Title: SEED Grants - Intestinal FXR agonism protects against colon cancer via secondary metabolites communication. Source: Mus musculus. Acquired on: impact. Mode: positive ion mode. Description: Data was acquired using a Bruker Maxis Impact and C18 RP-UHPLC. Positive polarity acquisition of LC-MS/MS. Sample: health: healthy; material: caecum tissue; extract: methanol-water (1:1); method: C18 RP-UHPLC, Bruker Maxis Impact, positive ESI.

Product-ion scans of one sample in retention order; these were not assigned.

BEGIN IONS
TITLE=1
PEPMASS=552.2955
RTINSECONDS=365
183.1010 10
196.1133 2
197.1236 7
207.0998 4
208.1054 2
209.1123 2
211.1309 3
220.1088 5
233.1195 3
234.1238 8
235.1332 14
236.1355 4
248.1419 3
249.1506 4
262.1574 6
263.1648 75
264.1713 31
265.1431 5
265.1723 8
274.1435 3
296.1597 3
337.1032 2
426.2206 3
508.2302 5
522.2444 4
523.2515 4
550.3583 2
552.2982 100
END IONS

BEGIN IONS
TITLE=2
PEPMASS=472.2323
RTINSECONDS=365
159.0667 1
181.0875 2
182.0952 7
183.1029 100
184.1065 15
185.0968 1
196.1175 1
197.1182 22
198.1191 6
211.1350 4
311.1774 1
END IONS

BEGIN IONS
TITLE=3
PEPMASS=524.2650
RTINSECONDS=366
177.0768 2
220.1105 7
221.1167 2
222.1247 1
234.1275 7
235.1336 100
236.1403 62
237.1451 11
238.1502 1
251.1280 3
268.1313 6
397.1914 3
398.1966 47
399.2003 12
400.2026 2
426.1916 14
427.1951 4
522.2851 1
524.2642 58
END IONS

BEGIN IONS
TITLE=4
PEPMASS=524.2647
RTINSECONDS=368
177.0789 2
207.1013 1
219.1026 1
220.1107 7
221.1155 3
222.1259 1
234.1266 10
235.1336 100
236.1405 64
237.1448 10
238.1489 1
249.1496 6
250.1550 3
251.1284 5
268.1309 7
380.1848 1
397.1909 4
398.1964 46
399.1993 12
400.2079 4
426.1922 13
427.1934 4
428.2041 2
522.2853 9
524.2643 45
END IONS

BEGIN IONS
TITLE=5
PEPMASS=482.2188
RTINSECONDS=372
154.0758 2
183.1014 3
196.1125 2
197.1181 36
198.1233 3
208.0747 6
209.0815 100
210.0858 13
210.1233 3
211.0863 1
211.1337 33
212.1381 4
239.1276 2
257.1393 1
469.2432 2
END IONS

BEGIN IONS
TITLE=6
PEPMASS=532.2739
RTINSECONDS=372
95.0841 5
133.0859 4
140.0700 5
176.0719 4
183.1025 23
197.1179 33
198.1215 5
199.0974 23
209.1167 4
211.0947 5
211.1345 100
212.1359 13
213.1391 4
224.1009 6
234.1267 4
235.1393 4
241.1074 11
242.2457 6
246.1170 5
253.1421 4
262.1576 5
263.1632 7
339.6877 4
440.2832 12
441.2820 6
484.2724 5
529.3671 39
530.3749 13
END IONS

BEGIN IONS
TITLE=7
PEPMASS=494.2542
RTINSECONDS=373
91.0559 1
155.0864 1
166.1166 1
183.0994 3
184.0746 2
196.1178 3
197.1158 6
199.0913 1
208.1070 2
211.1332 4
219.0554 1
219.1015 3
220.1100 13
221.1179 100
221.1624 1
222.1224 28
223.1285 3
231.1386 2
235.1288 2
252.1008 2
254.1102 1
272.1256 2
367.9731 1
476.2526 2
494.2536 25
END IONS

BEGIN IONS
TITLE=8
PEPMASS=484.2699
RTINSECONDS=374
95.0890 3
104.1082 12
120.0793 2
124.9998 3
143.0123 4
167.0779 2
182.0961 4
183.1045 11
184.0729 58
185.0763 4
196.1108 6
197.1174 95
198.1220 18
209.0838 7
210.0844 3
210.1284 8
211.0958 5
211.1335 100
212.1366 19
217.0669 3
225.1071 2
227.1184 3
299.2662 2
357.1629 3
464.3092 4
469.2351 4
482.3238 6
484.2686 59
END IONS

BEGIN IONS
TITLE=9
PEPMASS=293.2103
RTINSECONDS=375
101.0596 6
105.0695 5
121.0649 12
126.0727 6
148.1210 5
149.0106 5
149.0948 5
151.1139 5
161.0989 5
166.1309 5
177.1314 6
178.0796 6
181.0353 6
193.1225 6
196.0868 6
198.0782 5
215.0856 7
217.0680 6
220.9104 5
222.1241 6
247.2065 5
249.1033 6
262.1503 5
266.1056 5
272.1155 6
273.1343 5
275.2047 9
293.2097 100
END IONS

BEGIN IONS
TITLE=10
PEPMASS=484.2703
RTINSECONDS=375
79.0535 2
104.1128 3
140.0702 2
141.0591 2
149.0952 4
170.0995 2
182.0903 3
183.1021 20
184.0710 6
195.1006 2
196.0915 4
196.1126 7
197.1177 100
198.1229 14
200.0826 3
209.0817 3
210.1294 2
211.0963 8
211.1333 69
212.1365 14
272.1254 3
285.2401 3
372.8132 2
396.2336 2
467.2588 2
469.2443 5
482.2455 3
484.2704 29
END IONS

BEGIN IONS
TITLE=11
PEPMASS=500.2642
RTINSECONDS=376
83.0859 6
109.1504 3
146.0616 14
159.0701 2
171.1050 3
181.0946 3
182.0961 4
183.0993 7
184.1036 3
185.1324 3
190.0488 3
197.1191 8
198.0901 4
210.1205 3
211.0981 5
211.1360 14
212.1078 10
213.1128 100
214.1145 16
236.9903 3
256.1315 4
288.1599 9
320.6711 3
339.1949 3
353.1974 3
374.1930 3
435.1952 2
442.2636 4
END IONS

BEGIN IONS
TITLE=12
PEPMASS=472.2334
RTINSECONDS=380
105.0705 1
135.1171 1
146.0598 2
155.0128 1
164.0734 1
166.0749 2
181.0917 1
182.0960 7
182.1216 1
182.1479 1
183.1024 100
184.1046 14
189.1004 2
191.1009 2
193.0408 1
197.1180 21
197.2408 1
198.1211 3
199.0962 3
200.1027 1
211.1351 1
236.1392 1
250.2737 1
274.1460 1
337.2058 2
398.1919 1
423.2000 1
431.2169 1
END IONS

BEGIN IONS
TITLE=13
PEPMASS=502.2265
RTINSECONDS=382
182.0957 3
183.1024 33
184.1057 4
213.0613 1
214.0670 7
228.0843 7
229.0900 100
230.0928 15
231.0884 4
455.2309 2
END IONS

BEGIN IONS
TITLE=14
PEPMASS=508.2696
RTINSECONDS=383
129.1034 6
183.1011 8
184.1057 1
192.0464 1
196.1126 2
211.1357 7
217.0637 4
219.1053 3
220.1111 4
221.1118 3
222.1220 1
229.0898 3
230.0902 3
231.0865 4
232.0870 4
234.1259 9
235.1334 100
236.1401 52
237.1440 5
268.1336 6
274.1436 1
381.2014 1
393.3488 1
452.2091 1
490.2573 1
492.3521 1
506.2547 6
508.2699 85
END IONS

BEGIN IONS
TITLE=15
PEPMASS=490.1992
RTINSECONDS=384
159.0651 1
181.0868 2
183.1030 2
216.0571 7
217.0634 100
218.0647 13
219.0604 24
220.0658 3
END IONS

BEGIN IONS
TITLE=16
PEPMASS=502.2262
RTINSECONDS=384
128.1073 6
154.0705 1
182.0968 4
183.1018 39
184.0764 1
184.1062 7
185.1328 1
191.0480 3
195.1030 2
196.1107 20
197.1162 11
198.1186 1
199.0784 2
199.1893 1
209.1154 2
211.1354 8
212.1427 2
214.0666 7
215.0713 1
228.0852 12
229.0901 100
230.0936 12
231.0890 3
232.0920 1
235.1316 1
455.2356 2
485.4403 2
500.3037 2
END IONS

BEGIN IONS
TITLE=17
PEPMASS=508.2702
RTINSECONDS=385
159.0671 1
183.0969 1
194.1081 1
211.1330 2
220.1089 7
221.1169 3
234.1264 9
235.1330 100
236.1398 44
236.1798 1
237.1437 6
268.1305 6
269.1335 1
490.2609 2
508.2686 99
END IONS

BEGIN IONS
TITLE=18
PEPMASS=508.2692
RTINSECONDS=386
207.1013 1
219.1031 1
220.1096 6
221.1162 3
234.1261 8
235.1336 100
236.1400 59
237.1438 8
268.1315 6
508.2690 96
END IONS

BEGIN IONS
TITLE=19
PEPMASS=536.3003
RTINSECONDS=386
173.1355 3
183.1024 7
197.1157 3
207.1009 7
211.1341 4
212.1367 4
234.1251 8
235.1358 13
236.1392 6
237.1531 3
263.0567 3
263.1658 31
264.1713 22
265.1800 4
266.1469 3
267.1605 3
272.1201 4
296.1615 4
297.1221 6
396.1800 4
396.6890 16
397.1907 5
397.6914 3
412.2142 3
462.2552 3
496.2421 3
506.2567 11
536.3013 100
END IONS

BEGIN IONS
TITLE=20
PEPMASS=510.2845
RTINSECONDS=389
207.1034 1
219.1068 1
220.1100 7
221.1165 3
234.1272 6
235.1333 100
236.1397 58
237.1433 9
238.1459 1
268.1311 5
269.1338 2
507.2620 2
508.2690 76
510.2836 43
END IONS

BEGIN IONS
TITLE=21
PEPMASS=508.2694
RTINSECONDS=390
219.1044 1
220.1103 6
221.1160 2
234.1266 6
235.1335 95
236.1399 52
237.1438 8
268.1308 4
508.2694 100
END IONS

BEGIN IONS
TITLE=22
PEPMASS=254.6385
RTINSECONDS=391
118.0682 4
130.0654 3
144.0819 3
145.0545 3
147.0401 3
162.0558 6
163.0634 18
164.0682 7
178.0755 5
179.0839 10
180.0915 7
194.1066 8
195.1087 5
203.0801 3
204.0899 5
206.0955 8
207.1023 28
208.1067 5
218.1013 3
219.1024 6
220.1119 32
221.1190 54
222.1205 10
233.1189 4
234.1268 15
235.1332 56
236.1402 100
237.1412 18
END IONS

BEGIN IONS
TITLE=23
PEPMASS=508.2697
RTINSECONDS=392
220.1104 6
221.1169 3
233.1190 1
234.1263 9
235.1335 100
236.1402 58
237.1442 8
268.1313 5
508.2693 91
END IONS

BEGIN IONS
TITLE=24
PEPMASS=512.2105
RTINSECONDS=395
199.0981 1
223.0977 1
227.1261 1
235.1321 2
236.1351 2
238.0687 3
239.0741 61
240.0811 35
241.0814 6
242.0786 1
272.0729 4
509.2795 1
510.2817 1
512.2100 100
END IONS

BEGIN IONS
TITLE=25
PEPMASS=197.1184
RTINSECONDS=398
116.0671 1
129.0709 2
130.0814 1
140.0576 1
152.0624 3
153.0672 5
154.0750 11
155.0840 45
155.1292 1
155.1538 1
156.0896 8
158.0913 1
163.0519 1
165.0654 1
166.0758 13
167.0812 5
168.0904 7
169.0762 1
169.1022 1
170.1025 1
180.0793 6
181.0870 21
182.0937 61
182.1528 1
183.0993 10
184.0982 2
195.1043 9
197.1178 100
END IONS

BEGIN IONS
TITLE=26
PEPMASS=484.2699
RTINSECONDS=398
181.0876 1
182.0947 3
183.1020 7
184.1065 1
191.0920 1
196.1115 14
197.1185 100
198.1214 29
199.1248 2
211.1336 3
END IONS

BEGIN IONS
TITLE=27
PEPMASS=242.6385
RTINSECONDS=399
103.0512 1
128.0497 2
131.0500 3
131.0719 2
133.0857 1
146.0603 9
147.0638 1
155.0838 6
156.0443 3
159.0667 2
161.0608 1
165.0691 1
166.0755 6
169.0875 1
171.1021 1
177.0775 3
178.0827 2
180.0790 2
181.0869 6
182.0944 14
183.1024 100
184.1063 15
188.0735 2
190.0824 1
196.1107 7
197.1180 49
198.1216 11
END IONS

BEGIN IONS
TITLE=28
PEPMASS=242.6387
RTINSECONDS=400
108.0579 6
115.0532 6
118.0570 6
131.0496 7
132.0793 5
136.0802 9
146.0608 17
158.0961 6
159.0851 5
160.1001 5
169.0847 11
177.0795 10
181.0864 16
182.0936 40
182.1205 5
183.1017 92
184.1044 22
185.1078 6
185.9946 6
186.0602 7
190.0903 6
196.1092 10
197.1175 100
198.1222 12
208.1022 6
END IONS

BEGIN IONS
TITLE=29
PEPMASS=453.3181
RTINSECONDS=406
89.0446 2
95.0849 2
105.0829 2
115.0434 2
145.1030 2
177.0671 2
182.0948 17
183.1027 100
184.1054 4
191.0802 2
194.0975 2
197.1141 2
209.1511 2
223.0336 2
227.2238 2
228.1099 2
283.2057 2
310.3112 2
321.2443 2
325.1549 2
339.2198 2
342.2170 2
355.2140 3
357.2811 2
359.1839 2
360.1880 2
361.8215 2
453.3142 16
END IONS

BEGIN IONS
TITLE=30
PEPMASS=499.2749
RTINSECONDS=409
87.0458 5
104.1107 2
135.1241 3
149.0974 3
163.1437 3
181.0941 3
183.1010 11
184.0709 8
187.1125 3
194.0938 2
196.1093 8
197.1175 100
198.1248 9
210.1306 9
211.1347 89
212.1344 12
227.0916 5
236.1491 3
242.1188 18
338.1910 2
342.1983 2
369.2567 3
441.2920 3
481.2563 3
482.2556 10
483.2610 6
496.2679 3
497.2950 6
END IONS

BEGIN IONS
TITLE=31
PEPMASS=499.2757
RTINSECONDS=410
105.0376 2
135.0803 2
155.0902 1
164.0681 1
166.0803 1
181.0869 1
182.0985 3
183.1028 5
184.0715 2
184.1050 2
195.1005 2
196.1095 7
197.1179 100
198.1202 11
210.1224 4
211.0947 1
211.1324 34
212.1348 4
227.1325 1
242.1139 2
337.0604 1
357.1830 1
362.7312 2
443.2540 2
482.2499 5
496.2719 1
497.3008 2
497.3582 3
END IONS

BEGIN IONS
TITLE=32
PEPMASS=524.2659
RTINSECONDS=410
87.0461 3
159.0652 3
183.1011 7
184.0739 5
197.1132 4
219.1000 3
220.1122 15
221.1142 8
234.1257 14
235.1337 100
236.1391 29
237.1414 9
249.1479 41
250.1546 18
251.0255 14
251.1299 10
253.0202 8
253.1418 3
268.1315 6
283.1649 3
398.2092 4
459.3351 3
470.2600 4
491.2998 3
508.2278 4
522.2847 52
522.5977 3
524.2637 67
END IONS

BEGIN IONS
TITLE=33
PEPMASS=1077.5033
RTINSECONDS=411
86.1003 3
104.0590 3
183.0968 3
197.1180 5
210.1297 4
211.1339 100
212.1383 20
221.0114 3
223.0892 3
255.0321 4
348.8550 2
418.2396 3
482.2575 8
483.2614 5
484.2621 3
499.3012 2
531.2790 3
595.3114 3
610.1097 3
717.0327 2
723.4358 2
724.4080 14
725.4058 3
797.7152 3
940.8143 2
997.5453 20
998.5468 6
999.6075 3
END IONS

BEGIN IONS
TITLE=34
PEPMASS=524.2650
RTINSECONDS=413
109.1035 3
184.1050 2
197.1167 2
208.1089 3
211.0963 2
211.1319 3
219.1118 2
220.1093 18
221.1135 3
234.1255 10
235.1333 100
236.1382 33
237.1455 11
238.1449 3
249.1506 5
250.1541 2
251.1272 5
252.0958 4
252.1329 4
268.1350 4
341.3020 10
398.1938 3
400.2182 2
433.2581 4
434.2726 2
522.2846 6
522.5972 5
524.2650 52
END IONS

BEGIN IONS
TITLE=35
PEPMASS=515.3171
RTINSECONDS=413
95.0840 5
183.1047 7
196.1093 4
197.1180 73
198.1209 12
199.0965 20
200.0989 4
211.1354 5
218.0605 3
223.0971 18
224.1037 9
225.1058 5
226.1177 4
228.0793 4
229.0964 5
231.0843 3
235.1342 4
241.1057 5
242.1055 4
243.1059 22
243.1723 3
340.2929 9
413.2042 4
415.2118 3
469.2477 9
496.2339 10
497.2373 6
515.3186 100
END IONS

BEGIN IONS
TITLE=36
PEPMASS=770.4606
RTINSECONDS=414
123.1175 2
130.0647 2
145.0612 11
145.1069 2
177.0533 2
183.0726 2
183.1042 7
197.1167 4
233.0611 2
235.1316 2
277.1806 3
307.1136 2
317.2095 2
416.2505 2
445.3733 4
459.3296 2
477.3356 2
478.2147 2
478.3320 3
494.3204 2
520.3812 4
623.4030 7
624.4171 2
752.4396 4
753.4501 2
767.4766 8
768.3572 2
768.4846 100
END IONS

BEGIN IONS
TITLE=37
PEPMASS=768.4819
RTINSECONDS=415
183.1025 23
184.1034 5
197.1186 5
198.1116 3
219.1395 3
279.2026 3
316.1501 2
351.2221 4
445.3633 2
461.3431 3
474.3550 3
477.3232 3
478.3383 2
484.2622 3
493.3078 3
518.3273 2
520.3779 5
554.3060 2
623.4138 7
624.4299 3
640.3508 4
641.3467 3
641.4175 3
677.4102 4
748.4473 3
752.4479 4
766.4656 4
768.4831 100
END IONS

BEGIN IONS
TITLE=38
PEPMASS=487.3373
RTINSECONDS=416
81.1048 2
140.0661 2
146.1097 2
177.1280 3
178.0466 2
179.0908 2
183.1013 15
184.1048 2
195.1025 3
197.1174 50
198.1221 12
203.0585 2
210.1244 2
211.1039 3
211.1337 11
212.1431 3
213.1111 3
214.0771 3
229.1599 2
269.0946 2
294.1495 2
313.2741 3
396.2120 2
482.2583 3
484.2655 4
485.2806 3
485.3253 3
487.3383 100
END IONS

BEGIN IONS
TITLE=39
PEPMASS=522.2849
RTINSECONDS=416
183.1038 2
197.1150 1
207.1012 5
208.1024 1
210.1264 1
211.1318 4
212.1390 1
220.1127 1
221.1176 1
222.1225 1
233.1204 1
234.1272 5
235.1328 8
236.1404 2
248.1416 5
249.1487 49
250.1564 36
251.1591 7
252.1637 1
266.1169 1
268.1347 1
282.1473 6
283.1602 1
492.2379 1
505.2786 1
506.2516 3
507.2620 1
522.2853 100
END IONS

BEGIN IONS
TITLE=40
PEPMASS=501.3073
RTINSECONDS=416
194.1142 3
196.1122 7
197.1178 68
198.1211 7
210.1271 6
211.1335 100
212.1367 16
486.2796 2
501.3059 24
END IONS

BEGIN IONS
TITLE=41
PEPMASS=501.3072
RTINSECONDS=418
183.1020 2
196.1116 9
197.1180 100
198.1215 17
199.1243 2
210.1279 6
211.1334 68
212.1369 13
213.1416 1
225.1495 2
501.3065 13
END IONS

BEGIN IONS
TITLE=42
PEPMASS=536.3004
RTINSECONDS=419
95.0862 6
148.1197 6
183.1011 33
184.0719 17
184.1050 9
197.1155 11
211.1332 23
220.1119 8
222.0572 12
234.1247 16
250.1347 8
253.1420 10
261.1563 9
262.1626 6
263.1642 32
264.1703 22
281.0426 7
296.1731 7
335.1943 12
362.0898 6
375.1411 6
380.1919 7
492.2371 7
506.2486 8
520.3539 6
521.3192 7
534.2852 11
536.2988 100
END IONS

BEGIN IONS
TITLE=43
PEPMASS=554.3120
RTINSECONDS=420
197.1229 1
206.0937 2
207.1019 40
208.1052 8
211.1313 1
220.1084 1
225.1134 3
234.1261 2
248.1416 2
249.1493 30
250.1554 12
267.1610 4
279.1598 5
280.1674 2
281.1795 1
492.2398 2
496.2717 7
497.2694 1
506.2584 2
507.2608 1
512.2639 8
513.2592 2
521.2781 5
522.2854 100
523.2883 33
524.2889 6
539.2804 2
554.3121 16
END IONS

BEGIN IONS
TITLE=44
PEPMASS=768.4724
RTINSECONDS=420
183.1025 25
184.1018 10
197.1189 5
235.1295 5
277.2173 6
279.1929 9
279.2296 5
337.2029 6
351.2121 9
352.2281 6
422.2373 4
429.3167 4
460.3107 5
471.2830 4
477.3289 6
479.3355 13
493.3136 4
494.3175 5
535.2713 4
539.3135 8
541.3204 4
567.3188 9
568.3251 100
569.3280 32
612.3176 6
757.0203 4
765.4997 5
768.4754 24
END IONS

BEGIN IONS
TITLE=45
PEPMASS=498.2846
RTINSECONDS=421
196.1115 3
197.1179 50
198.1217 8
210.1275 4
211.1335 100
212.1369 19
213.1398 2
483.2632 1
498.2844 22
END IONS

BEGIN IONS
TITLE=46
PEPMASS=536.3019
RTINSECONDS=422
107.0868 6
111.0840 4
121.1004 5
125.1275 4
183.1016 6
184.0693 7
197.1203 5
207.1042 4
211.1354 5
234.1233 15
235.1319 12
247.2440 4
249.1506 5
250.1503 6
262.1559 4
263.0593 5
263.1645 43
264.1712 36
265.2537 14
266.2540 4
268.1325 3
296.1651 4
339.2901 11
340.2961 4
506.2532 7
508.2867 4
534.2823 7
536.2994 100
END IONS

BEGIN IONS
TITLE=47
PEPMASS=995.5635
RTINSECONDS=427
182.0896 3
197.1148 3
199.0689 2
210.1262 9
211.1335 100
212.1358 14
235.1296 2
342.9574 2
362.0552 2
393.2373 2
463.3957 2
477.2726 2
484.2672 2
490.2227 2
497.2839 12
497.3483 2
498.2850 83
499.2885 24
500.2998 6
501.3477 5
518.2392 2
521.2946 2
623.3837 2
707.3946 2
783.2622 2
815.9127 2
822.0286 2
863.8132 2
END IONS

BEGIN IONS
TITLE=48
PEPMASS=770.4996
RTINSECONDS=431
104.1072 1
120.0787 1
182.0932 1
183.1023 1
209.1116 1
211.1376 1
337.1026 1
424.1773 1
443.3084 1
482.2658 1
514.3762 1
594.3637 1
767.4599 1
768.4828 1
770.4987 100
END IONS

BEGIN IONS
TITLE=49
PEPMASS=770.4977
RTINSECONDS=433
136.0785 2
143.0855 1
160.1346 1
183.1032 5
184.0724 2
184.1095 2
186.0892 1
209.1145 2
211.1353 3
289.8495 1
299.2308 1
312.1541 1
338.2058 1
369.1732 1
381.2220 1
465.2094 1
468.3005 1
483.1398 1
488.2745 1
514.3655 2
536.3152 1
566.1759 1
578.2883 1
602.4041 1
602.5826 1
750.4656 2
768.4827 10
770.4983 100
END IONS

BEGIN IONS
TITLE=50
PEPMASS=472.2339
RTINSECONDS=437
146.0584 2
151.1114 2
164.0721 2
166.0734 4
171.1003 1
174.0264 1
177.0771 2
182.0878 2
183.1030 100
184.1058 16
185.1030 2
185.1250 1
186.0006 2
189.0922 2
196.0919 61
197.1175 12
199.0992 2
208.0752 2
209.0841 30
209.1203 1
210.0834 11
244.1421 1
274.1414 3
289.1399 1
324.6585 2
377.2648 1
379.1794 1
384.7539 1
END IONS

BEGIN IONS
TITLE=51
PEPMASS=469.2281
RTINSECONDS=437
116.0715 2
158.0599 1
159.0651 2
164.0688 3
177.0822 2
182.0908 3
183.1025 83
184.0712 2
184.1053 3
189.0812 2
196.0919 100
197.0954 4
197.1166 11
198.1201 2
208.0712 5
209.0806 54
210.0851 9
211.1361 2
213.0690 1
220.9068 2
274.1411 3
294.3130 2
312.3256 2
313.3220 2
326.0781 1
332.6590 2
333.1586 2
466.2849 2
END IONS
